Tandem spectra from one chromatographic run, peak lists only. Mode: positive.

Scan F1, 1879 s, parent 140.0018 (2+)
56.9651 (14), 57.9350 (2), 98.9753 (100), 116.9719 (20), 116.9858 (94), 134.9964 (52), 153.0070 (8)

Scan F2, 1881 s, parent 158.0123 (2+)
56.9650 (3), 57.9350 (7), 75.9453 (5), 93.9559 (6), 98.9753 (49), 116.9719 (100), 116.9858 (41), 131.9954 (10), 134.9585 (10), 134.9964 (21), 152.9691 (39), 153.0070 (3), 170.9797 (6), 175.9851 (5)

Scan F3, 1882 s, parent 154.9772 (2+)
55.0545 (2), 67.0543 (8), 69.9610 (11), 71.9402 (2), 95.0855 (2), 109.1011 (5), 110.9874 (2), 113.9507 (3), 131.9613 (75), 148.9735 (1), 149.9719 (100), 154.9772 (4), 167.9825 (6), 172.9878 (3)

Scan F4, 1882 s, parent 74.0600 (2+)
56.0498 (15), 57.0338 (26), 74.0600 (100)

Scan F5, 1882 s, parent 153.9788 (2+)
68.9626 (28), 70.9418 (6), 76.9567 (3), 86.9731 (11), 88.9523 (5), 94.9675 (4), 109.9890 (35), 112.9523 (1), 127.9996 (11), 130.9629 (77), 148.9735 (100), 153.9792 (12), 166.9840 (4), 171.9894 (6)

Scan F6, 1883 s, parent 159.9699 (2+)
59.9305 (7), 95.9513 (6), 101.0083 (5), 118.0349 (6), 118.9673 (100), 119.0189 (20), 133.9908 (9), 136.0454 (5), 136.9541 (8), 137.0294 (7), 142.0349 (42), 154.9646 (38), 172.9753 (7), 178.0560 (18)

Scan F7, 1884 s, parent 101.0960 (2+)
53.0025 (6), 55.0546 (33), 56.0498 (9), 57.0702 (100), 58.9611 (2), 59.0494 (7), 59.0606 (46), 59.9305 (2), 60.0446 (11), 72.0808 (6), 83.0491 (3), 83.0604 (2), 84.0444 (3), 119.0189 (40)

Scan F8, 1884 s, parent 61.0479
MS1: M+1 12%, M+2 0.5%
61.0416 (18), 61.0479 (100)

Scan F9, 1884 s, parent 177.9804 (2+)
59.9304 (5), 88.0216 (7), 118.9674 (100), 133.9908 (30), 135.9701 (64), 136.9541 (11), 136.9780 (8), 142.0349 (5), 153.9806 (41), 154.9646 (49), 159.9700 (13), 160.0455 (15), 172.9753 (10), 177.9806 (51)

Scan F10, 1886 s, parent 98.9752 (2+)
56.9650 (100), 57.9350 (2), 71.0491 (1), 97.0094 (1), 98.9753 (48), 116.9858 (43)

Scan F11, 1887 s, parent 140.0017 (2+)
56.9651 (16), 57.9350 (2), 98.9753 (100), 112.0108 (1), 116.9719 (19), 116.9858 (95), 134.9964 (57), 153.0070 (8)

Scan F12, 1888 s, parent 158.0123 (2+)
56.9650 (3), 57.9350 (8), 75.9453 (4), 93.9559 (6), 98.9753 (48), 116.9719 (100), 116.9858 (39), 131.9954 (9), 134.9586 (10), 134.9964 (20), 152.9691 (38), 153.0069 (3), 170.9797 (6), 175.9851 (4)

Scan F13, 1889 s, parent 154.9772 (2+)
67.0543 (8), 69.9610 (10), 71.9402 (2), 81.0699 (2), 109.0649 (1), 109.1011 (4), 110.9877 (2), 113.9507 (3), 131.9614 (69), 148.9736 (2), 149.9719 (100), 154.9773 (3), 167.9825 (6), 172.9876 (3)

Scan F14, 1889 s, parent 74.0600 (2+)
56.0498 (15), 57.0338 (30), 74.0600 (100)

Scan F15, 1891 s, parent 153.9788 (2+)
68.9626 (25), 70.9419 (6), 76.9567 (2), 86.9731 (12), 88.9523 (6), 94.9675 (6), 109.9891 (36), 127.9997 (11), 130.9630 (71), 135.9702 (3), 148.9736 (100), 153.9794 (10), 166.9841 (3), 171.9894 (9)

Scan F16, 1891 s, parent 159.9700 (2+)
59.9305 (7), 77.9408 (5), 95.9513 (6), 101.0083 (6), 118.0348 (6), 118.9674 (100), 119.0189 (19), 133.9908 (9), 136.9541 (9), 137.0295 (6), 142.0349 (44), 154.9646 (42), 172.9752 (5), 178.0560 (16)

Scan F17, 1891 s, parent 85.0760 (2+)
50.6227 (1), 51.0741 (1), 56.4170 (1), 57.0702 (2), 58.0654 (14), 58.9678 (2), 62.0671 (2), 63.7931 (2), 67.0543 (16), 68.0495 (35), 85.0760 (100), 90.1737 (2)

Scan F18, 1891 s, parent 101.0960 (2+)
53.0025 (6), 55.0546 (34), 56.0498 (9), 56.9651 (2), 57.0702 (100), 58.9611 (2), 59.0494 (8), 59.0606 (49), 60.0446 (10), 72.0808 (6), 83.0491 (3), 83.0604 (2), 84.0444 (3), 119.0189 (44)

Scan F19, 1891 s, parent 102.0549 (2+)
56.0498 (100), 57.0701 (7), 58.0654 (2), 58.0735 (4), 60.0446 (11), 74.0601 (5), 84.0444 (32), 84.0808 (3), 102.0549 (23)

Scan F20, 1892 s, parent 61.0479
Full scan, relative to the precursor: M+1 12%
61.0417 (18), 61.0480 (100)

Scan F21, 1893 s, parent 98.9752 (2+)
56.9651 (100), 57.9351 (1), 71.0492 (1), 88.0042 (1), 97.0095 (1), 98.9753 (49), 116.9859 (45)

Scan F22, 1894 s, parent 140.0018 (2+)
56.9651 (13), 57.9350 (2), 98.9753 (100), 116.9719 (22), 116.9859 (90), 134.9964 (54), 153.0072 (5)

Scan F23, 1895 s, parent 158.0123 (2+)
56.9651 (3), 57.9351 (7), 75.9452 (4), 93.9559 (7), 98.9753 (50), 116.9719 (100), 116.9858 (39), 131.9954 (8), 134.9585 (9), 134.9964 (20), 152.9691 (39), 153.0070 (2), 170.9797 (5), 175.9851 (4)

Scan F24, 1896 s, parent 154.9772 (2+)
55.0545 (2), 67.0543 (9), 69.9610 (11), 71.9402 (2), 81.0699 (2), 95.0854 (2), 109.1012 (4), 110.9874 (2), 113.9507 (3), 131.9613 (82), 149.9719 (100), 154.9771 (4), 167.9824 (6), 172.9879 (3)

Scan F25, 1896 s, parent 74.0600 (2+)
56.0498 (16), 57.0338 (30), 74.0600 (100)

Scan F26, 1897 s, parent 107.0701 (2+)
63.0442 (6), 68.2272 (2), 79.0541 (4), 79.8113 (3), 85.6368 (3), 89.0596 (100), 91.0543 (11), 94.1330 (2), 96.3510 (2), 98.6794 (2), 100.2402 (2), 107.0702 (4), 117.9377 (3), 123.2062 (2)

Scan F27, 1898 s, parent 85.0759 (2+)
56.0497 (2), 56.9651 (2), 57.0701 (2), 58.0654 (14), 65.0387 (2), 67.0543 (11), 68.0496 (32), 68.8986 (1), 74.3526 (2), 81.9275 (2), 85.0760 (100), 88.5323 (2), 99.8684 (2), 102.8944 (2)

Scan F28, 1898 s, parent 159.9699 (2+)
59.9305 (8), 77.9407 (5), 95.9513 (8), 101.0082 (5), 118.0349 (6), 118.9673 (100), 119.0189 (22), 133.9908 (9), 136.9541 (9), 137.0295 (6), 142.0349 (45), 154.9646 (40), 172.9752 (5), 178.0560 (17)

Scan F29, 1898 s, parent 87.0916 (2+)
59.0494 (3), 59.0606 (4), 69.0335 (1), 70.0652 (58), 72.9371 (3), 87.0917 (100), 90.9477 (4)

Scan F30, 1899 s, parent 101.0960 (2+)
53.0025 (7), 55.0545 (31), 56.0498 (8), 56.9651 (2), 57.0701 (100), 58.9610 (2), 59.0494 (7), 59.0606 (48), 60.0446 (10), 72.0808 (6), 83.0492 (2), 83.0604 (2), 84.0444 (3), 119.0189 (37)

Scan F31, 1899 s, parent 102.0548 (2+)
56.0498 (100), 57.0702 (5), 58.0654 (1), 58.0735 (8), 60.0446 (10), 74.0600 (6), 84.0444 (31), 84.0807 (2), 102.0549 (24)

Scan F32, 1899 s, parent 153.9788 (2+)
68.9626 (26), 70.9418 (6), 76.9567 (3), 86.9731 (11), 88.9523 (6), 94.9674 (6), 109.9890 (29), 112.9523 (3), 127.9996 (11), 130.9630 (75), 148.9735 (100), 153.9791 (12), 166.9840 (3), 171.9895 (9)

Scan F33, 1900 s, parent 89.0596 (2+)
50.7727 (2), 55.0545 (5), 58.0289 (18), 65.4820 (3), 69.3757 (2), 70.9579 (4), 71.0684 (6), 72.0443 (5), 72.0807 (19), 78.9442 (2), 83.6195 (3), 89.0597 (100), 90.7942 (2), 96.1796 (3)

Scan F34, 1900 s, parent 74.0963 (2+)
56.0497 (5), 57.0337 (8), 74.0964 (100)

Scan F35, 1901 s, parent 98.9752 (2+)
56.9650 (100), 57.9350 (2), 98.9753 (48), 116.9858 (45)

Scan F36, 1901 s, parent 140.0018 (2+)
56.9651 (15), 57.9350 (3), 98.9753 (100), 116.9719 (18), 116.9858 (96), 134.9964 (58), 153.0067 (6)

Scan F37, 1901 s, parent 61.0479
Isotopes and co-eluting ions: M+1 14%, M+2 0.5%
61.0416 (18), 61.0480 (100)

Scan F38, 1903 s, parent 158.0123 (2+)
56.9650 (3), 57.9350 (7), 75.9453 (4), 93.9559 (6), 98.9753 (46), 116.9719 (100), 116.9858 (42), 131.9954 (9), 134.9585 (9), 134.9964 (22), 152.9691 (36), 153.0071 (2), 170.9797 (6), 175.9850 (5)

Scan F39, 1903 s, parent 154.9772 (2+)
67.0543 (9), 69.9610 (10), 71.9402 (3), 81.0698 (2), 95.0856 (2), 109.1011 (5), 110.9875 (2), 113.9505 (2), 131.9613 (72), 137.0960 (1), 149.9719 (100), 154.9772 (3), 167.9824 (7), 172.9875 (3)

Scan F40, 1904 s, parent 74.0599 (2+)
56.0498 (15), 57.0338 (29), 74.0600 (100)

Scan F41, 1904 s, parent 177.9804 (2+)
88.0215 (6), 118.9674 (100), 133.9908 (34), 135.9701 (71), 136.9541 (13), 136.9781 (7), 142.0347 (6), 153.9806 (38), 154.9646 (51), 159.9700 (12), 160.0455 (16), 172.9752 (5), 177.9806 (51), 195.9914 (6)

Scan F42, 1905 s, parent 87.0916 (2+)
53.0389 (1), 59.0494 (3), 59.0606 (4), 69.0335 (1), 70.0652 (55), 72.9371 (3), 87.0917 (100), 90.9477 (4)

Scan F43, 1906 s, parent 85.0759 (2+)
50.5774 (2), 57.0701 (3), 58.0654 (18), 58.8451 (2), 66.7093 (2), 67.0543 (16), 68.0495 (35), 78.5139 (2), 80.5496 (2), 83.5168 (2), 85.0760 (100), 89.2599 (2), 94.9179 (2), 95.6192 (2)

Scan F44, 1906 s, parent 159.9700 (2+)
59.9304 (8), 77.9407 (4), 95.9513 (6), 118.0348 (5), 118.9673 (100), 119.0189 (17), 133.9907 (8), 136.0455 (4), 136.9541 (8), 137.0295 (5), 142.0349 (36), 154.9646 (37), 172.9753 (6), 178.0560 (13)

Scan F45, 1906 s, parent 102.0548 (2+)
56.0498 (100), 57.0702 (6), 58.0735 (5), 59.0606 (2), 60.0446 (13), 74.0600 (6), 84.0443 (35), 84.0808 (3), 102.0549 (24)

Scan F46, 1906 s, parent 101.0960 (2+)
53.0026 (7), 55.0545 (31), 56.0498 (8), 57.0702 (100), 58.9611 (3), 59.0494 (6), 59.0606 (47), 59.9305 (2), 60.0446 (11), 72.0808 (7), 83.0492 (2), 83.0604 (3), 84.0444 (4), 119.0190 (39)

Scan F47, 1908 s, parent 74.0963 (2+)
56.0498 (5), 57.0338 (10), 74.0964 (100)

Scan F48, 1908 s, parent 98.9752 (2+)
56.9650 (100), 57.9350 (2), 71.0491 (1), 74.9753 (1), 88.0041 (1), 97.0094 (1), 98.9753 (48), 116.9858 (43)

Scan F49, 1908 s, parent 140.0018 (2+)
56.9651 (14), 57.9351 (2), 98.9753 (100), 116.9719 (20), 116.9859 (93), 134.9965 (51), 153.0071 (7)

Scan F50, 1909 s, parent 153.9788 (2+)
68.9626 (26), 70.9418 (7), 86.9731 (12), 88.9523 (5), 94.9674 (4), 109.9891 (35), 111.9683 (2), 112.9521 (2), 127.9996 (9), 130.9630 (80), 148.9735 (100), 153.9791 (11), 166.9843 (4), 171.9893 (6)

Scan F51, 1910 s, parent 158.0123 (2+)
56.9651 (3), 57.9350 (7), 75.9453 (5), 93.9559 (7), 98.9753 (48), 116.9719 (100), 116.9858 (37), 131.9954 (10), 134.9586 (9), 134.9964 (18), 152.9691 (39), 153.0070 (2), 170.9797 (6), 175.9852 (5)

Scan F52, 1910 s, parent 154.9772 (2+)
55.0545 (2), 67.0543 (8), 69.9610 (9), 71.9403 (2), 109.1012 (4), 110.9874 (1), 113.9507 (3), 130.9628 (1), 131.9613 (75), 148.9734 (1), 149.9719 (100), 154.9771 (2), 167.9824 (6), 172.9876 (3)

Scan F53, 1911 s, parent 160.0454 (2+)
59.9305 (8), 77.9407 (4), 95.9513 (6), 101.0083 (4), 118.9674 (100), 119.0190 (19), 133.9908 (7), 136.9541 (9), 137.0295 (6), 142.0349 (38), 154.9646 (40), 160.0455 (63), 172.9752 (6), 178.0561 (14)

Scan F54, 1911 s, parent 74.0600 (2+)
56.0498 (15), 57.0338 (31), 74.0600 (100)

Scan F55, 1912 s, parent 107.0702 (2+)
63.0442 (5), 76.1342 (2), 79.0542 (3), 85.3471 (2), 86.4580 (3), 88.8324 (2), 89.0246 (2), 89.0597 (100), 90.3375 (2), 91.0542 (12), 91.5728 (2), 97.6594 (2), 113.5604 (3), 123.3853 (3)

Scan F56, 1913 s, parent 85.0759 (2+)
57.0701 (3), 58.0654 (14), 59.7438 (2), 65.0387 (2), 67.0544 (13), 67.2535 (2), 68.0496 (37), 68.4574 (2), 70.3723 (2), 70.8040 (2), 85.0760 (100), 93.3047 (2), 94.8282 (2), 103.7364 (2)

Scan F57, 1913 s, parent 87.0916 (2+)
53.0389 (1), 58.0654 (1), 59.0494 (3), 59.0606 (5), 69.0335 (1), 70.0652 (56), 72.9371 (4), 87.0917 (100), 90.9477 (2)

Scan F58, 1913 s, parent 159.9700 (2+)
59.9305 (7), 77.9407 (4), 95.9514 (6), 118.0349 (4), 118.9674 (100), 119.0189 (19), 133.9908 (9), 136.9541 (9), 137.0296 (6), 142.0349 (38), 154.9646 (36), 172.9753 (6), 177.9805 (5), 178.0560 (18)

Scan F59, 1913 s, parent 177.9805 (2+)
88.0216 (6), 100.9568 (5), 118.9674 (100), 133.9908 (30), 135.9701 (66), 136.9540 (12), 136.9779 (7), 153.9806 (37), 154.9646 (49), 159.9700 (11), 160.0455 (13), 172.9750 (7), 177.9806 (52), 195.9912 (6)

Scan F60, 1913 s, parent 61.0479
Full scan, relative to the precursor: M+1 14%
61.0417 (17), 61.0480 (100)

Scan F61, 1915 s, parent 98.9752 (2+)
56.9650 (100), 57.9350 (1), 71.0492 (1), 98.9753 (49), 116.9858 (45)

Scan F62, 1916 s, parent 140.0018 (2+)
56.9651 (14), 57.9351 (2), 98.9753 (100), 116.9719 (16), 116.9858 (91), 134.9964 (51), 153.0069 (7)

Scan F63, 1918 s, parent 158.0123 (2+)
56.9650 (3), 57.9350 (7), 75.9453 (4), 93.9558 (7), 98.9753 (51), 116.9718 (100), 116.9858 (45), 131.9953 (9), 134.9585 (9), 134.9964 (23), 152.9691 (38), 153.0070 (3), 170.9796 (5), 175.9850 (5)

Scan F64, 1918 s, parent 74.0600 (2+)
56.0498 (15), 57.0338 (29), 74.0600 (100)

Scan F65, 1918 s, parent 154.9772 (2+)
67.0543 (9), 69.9610 (10), 71.9402 (2), 81.0698 (3), 95.0855 (2), 109.0646 (2), 109.1012 (6), 110.9874 (2), 113.9507 (3), 131.9613 (73), 149.9719 (100), 154.9771 (3), 167.9823 (7), 172.9874 (3)

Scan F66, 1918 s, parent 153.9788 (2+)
68.9626 (26), 70.9418 (6), 76.9567 (3), 86.9731 (10), 88.9523 (6), 94.9674 (6), 109.9890 (37), 112.9523 (3), 127.9996 (11), 130.9629 (74), 148.9735 (100), 153.9793 (12), 166.9842 (4), 171.9893 (7)

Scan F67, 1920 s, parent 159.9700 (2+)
59.9304 (7), 77.9407 (5), 95.9513 (6), 118.0348 (5), 118.9673 (100), 119.0189 (18), 133.9907 (10), 136.9541 (8), 137.0295 (7), 142.0349 (41), 154.9646 (40), 172.9751 (5), 177.9806 (5), 178.0559 (17)

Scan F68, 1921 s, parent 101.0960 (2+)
53.0025 (7), 55.0545 (29), 56.0497 (9), 57.0701 (100), 58.9611 (2), 59.0494 (7), 59.0606 (46), 59.9305 (2), 60.0446 (10), 72.0808 (5), 83.0491 (3), 83.0603 (2), 84.0443 (3), 119.0189 (30)

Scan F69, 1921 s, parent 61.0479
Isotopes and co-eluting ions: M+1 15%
61.0416 (17), 61.0479 (100)

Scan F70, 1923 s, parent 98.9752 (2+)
56.9651 (100), 57.9351 (1), 71.0492 (1), 98.9753 (47), 116.9859 (41)

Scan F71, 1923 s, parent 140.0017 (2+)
56.9650 (12), 57.9351 (2), 98.9753 (100), 116.9719 (16), 116.9859 (89), 134.9964 (54), 153.0070 (8)

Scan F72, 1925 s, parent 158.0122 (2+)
56.9651 (4), 57.9350 (7), 75.9453 (5), 93.9559 (7), 98.9753 (55), 116.9719 (100), 116.9858 (45), 131.9954 (9), 134.9585 (9), 134.9964 (24), 152.9691 (38), 153.0071 (2), 170.9797 (5), 175.9851 (5)

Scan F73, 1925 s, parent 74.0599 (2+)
56.0498 (15), 57.0338 (30), 74.0600 (100)

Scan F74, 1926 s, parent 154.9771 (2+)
55.0545 (2), 67.0543 (9), 69.9610 (10), 71.9402 (2), 81.0699 (3), 87.9715 (1), 95.0855 (2), 109.1012 (5), 113.9506 (3), 131.9613 (77), 149.9719 (100), 154.9771 (4), 167.9825 (8), 172.9877 (3)

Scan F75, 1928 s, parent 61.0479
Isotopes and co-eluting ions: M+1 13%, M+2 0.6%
61.0417 (18), 61.0480 (100)

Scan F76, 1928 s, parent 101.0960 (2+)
53.0025 (7), 55.0545 (30), 56.0498 (9), 57.0702 (100), 58.9610 (3), 59.0494 (8), 59.0606 (44), 59.9305 (2), 60.0446 (10), 72.0808 (6), 83.0491 (3), 83.0604 (3), 84.0444 (2), 119.0189 (34)

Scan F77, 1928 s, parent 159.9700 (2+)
59.9305 (7), 77.9408 (5), 95.9513 (5), 118.0349 (5), 118.9674 (100), 119.0189 (19), 133.9908 (9), 136.0455 (5), 136.9541 (8), 137.0294 (7), 142.0349 (40), 154.9646 (41), 172.9752 (6), 178.0560 (17)

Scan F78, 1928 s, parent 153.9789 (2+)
68.9626 (23), 70.9418 (7), 76.9567 (2), 86.9731 (10), 88.9523 (6), 94.9674 (4), 109.9890 (33), 127.9996 (9), 130.9629 (73), 135.9702 (3), 148.9735 (100), 153.9793 (11), 166.9840 (3), 171.9895 (8)

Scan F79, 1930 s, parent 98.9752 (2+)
56.9651 (100), 57.9350 (1), 71.0492 (1), 98.9753 (47), 116.9858 (42)

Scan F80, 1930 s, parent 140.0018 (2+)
56.9651 (14), 57.9351 (2), 98.9753 (100), 116.9719 (17), 116.9858 (89), 134.9964 (52), 153.0071 (6)

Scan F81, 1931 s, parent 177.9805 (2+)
59.9305 (6), 88.0216 (5), 118.9674 (100), 133.9908 (29), 135.9701 (68), 136.9541 (12), 136.9778 (7), 153.9806 (39), 154.9646 (47), 159.9699 (16), 160.0456 (14), 172.9753 (5), 177.9807 (51), 195.9910 (7)

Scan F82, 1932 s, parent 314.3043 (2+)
57.0701 (54), 69.0700 (68), 71.0855 (46), 81.0698 (40), 83.0855 (76), 95.0856 (59), 97.1012 (55), 107.0857 (47), 121.1011 (71), 135.1167 (64), 149.1326 (51), 247.2415 (43), 266.9260 (70), 308.9353 (100)

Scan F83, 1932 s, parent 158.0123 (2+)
56.9651 (3), 57.9350 (8), 75.9453 (5), 93.9559 (6), 98.9753 (56), 116.9719 (100), 116.9858 (44), 131.9954 (9), 134.9585 (10), 134.9964 (22), 152.9691 (39), 153.0071 (2), 170.9797 (5), 175.9851 (5)

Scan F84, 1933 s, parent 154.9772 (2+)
67.0543 (8), 69.9610 (10), 71.9402 (2), 81.0699 (2), 87.9715 (2), 109.1012 (6), 110.9875 (2), 113.9507 (2), 131.9614 (70), 148.9735 (2), 149.9719 (100), 154.9771 (3), 167.9825 (7), 172.9876 (3)

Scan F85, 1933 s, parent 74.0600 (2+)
56.0498 (16), 57.0338 (29), 59.0368 (2), 74.0600 (100)

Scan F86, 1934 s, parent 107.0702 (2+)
54.6019 (2), 55.3840 (3), 63.0442 (14), 64.3489 (3), 67.6960 (3), 78.4002 (3), 79.0542 (5), 86.6225 (3), 89.0597 (100), 91.0542 (4), 103.6168 (3), 107.0703 (5), 115.3568 (3), 117.0792 (3)

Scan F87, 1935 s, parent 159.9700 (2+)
59.9304 (7), 77.9407 (4), 95.9513 (7), 118.9673 (100), 119.0189 (19), 133.9908 (9), 136.0453 (5), 136.9540 (7), 137.0295 (7), 142.0349 (38), 154.9646 (38), 172.9752 (6), 177.9806 (5), 178.0559 (16)

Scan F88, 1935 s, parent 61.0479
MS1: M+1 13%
61.0416 (17), 61.0479 (100)

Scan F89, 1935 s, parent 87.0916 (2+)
59.0494 (3), 59.0606 (4), 69.0335 (1), 70.0652 (54), 72.9371 (4), 87.0916 (100), 90.9476 (3), 96.0094 (1)

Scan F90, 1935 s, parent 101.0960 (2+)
53.0025 (7), 55.0545 (33), 56.0498 (10), 57.0701 (100), 58.9610 (2), 59.0494 (6), 59.0606 (47), 59.9304 (2), 60.0446 (10), 72.0807 (4), 83.0490 (3), 83.0603 (3), 84.0443 (3), 119.0189 (32)

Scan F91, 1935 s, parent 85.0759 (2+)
53.6836 (2), 56.3284 (1), 56.9649 (1), 57.0338 (2), 57.0700 (2), 58.0654 (17), 64.6385 (1), 67.0543 (13), 67.5402 (1), 67.9110 (1), 68.0496 (29), 72.0853 (2), 85.0760 (100), 104.7153 (2)

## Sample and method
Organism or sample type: Mus musculus
Instrument: Thermo Exactive Plus Orbitrap
Genotype: wild type
Material: bone marrow-derived macrophages
Treatment: cystine starvation plus LPS
Time: 9 h
Method: HILIC, positive mode
Sample: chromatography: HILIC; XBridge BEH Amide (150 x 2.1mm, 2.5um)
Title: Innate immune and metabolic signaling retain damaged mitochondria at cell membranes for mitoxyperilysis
